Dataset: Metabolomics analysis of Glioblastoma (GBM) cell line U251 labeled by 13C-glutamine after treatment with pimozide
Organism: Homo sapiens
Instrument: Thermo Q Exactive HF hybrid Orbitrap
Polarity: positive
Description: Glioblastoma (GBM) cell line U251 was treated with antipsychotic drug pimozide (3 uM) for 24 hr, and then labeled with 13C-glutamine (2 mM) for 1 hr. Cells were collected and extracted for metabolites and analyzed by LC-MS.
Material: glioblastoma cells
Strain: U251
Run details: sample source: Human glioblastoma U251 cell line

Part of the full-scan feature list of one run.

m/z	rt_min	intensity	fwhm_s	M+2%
198.185	19.07	3.0e5	3	-
332.279	19.11	3.3e5	3	-
337.234	19.11	2.1e5	4	-
383.167	19.13	1.6e5	4	-
283.226	19.14	2.3e5	3	-
265.216	19.14	1.9e5	3	-
191.179	19.15	4.2e5	3	-
272.258	19.15	3.4e5	3	-
195.101	19.15	3.0e5	3	-
151.148	19.15	1.6e5	3	-
69.045	19.17	4.3e5	17	-
376.305	19.17	2.2e5	3	-
69.045	19.21	4.5e5	15	-
298.200	19.21	4.0e5	2	-
337.104	19.24	7.5e5	2	3
149.059	19.24	1.7e5	2	-
332.148	19.24	1.5e5	2	-
298.346	19.25	3.7e5	4	-
200.201	19.28	2.1e5	3	-
378.211	19.30	2.2e5	2	-
307.188	19.30	1.9e5	9	-
502.293	19.31	1.8e5	2	-
84.081	19.32	1.8e5	30	-
283.226	19.36	2.1e5	6	-
228.268	19.42	3.8e5	17	-
289.237	19.42	2.1e5	2	-
145.122	19.42	2.0e5	2	-
371.141	19.43	1.8e5	2	-
303.154	19.43	3.0e5	2	-
229.169	19.44	1.7e5	26	-
269.163	19.46	1.5e5	2	24
317.268	19.47	2.1e5	2	-
253.179	19.47	1.7e5	3	-
149.023	19.50	3.1e5	2	-
251.127	19.50	3.0e5	2	-
332.330	19.50	1.1e6	6	3
496.339	19.51	1.9e5	2	-
74.096	19.52	3.2e5	8	-
74.060	19.52	2.3e5	14	-
255.193	19.53	1.7e5	3	-
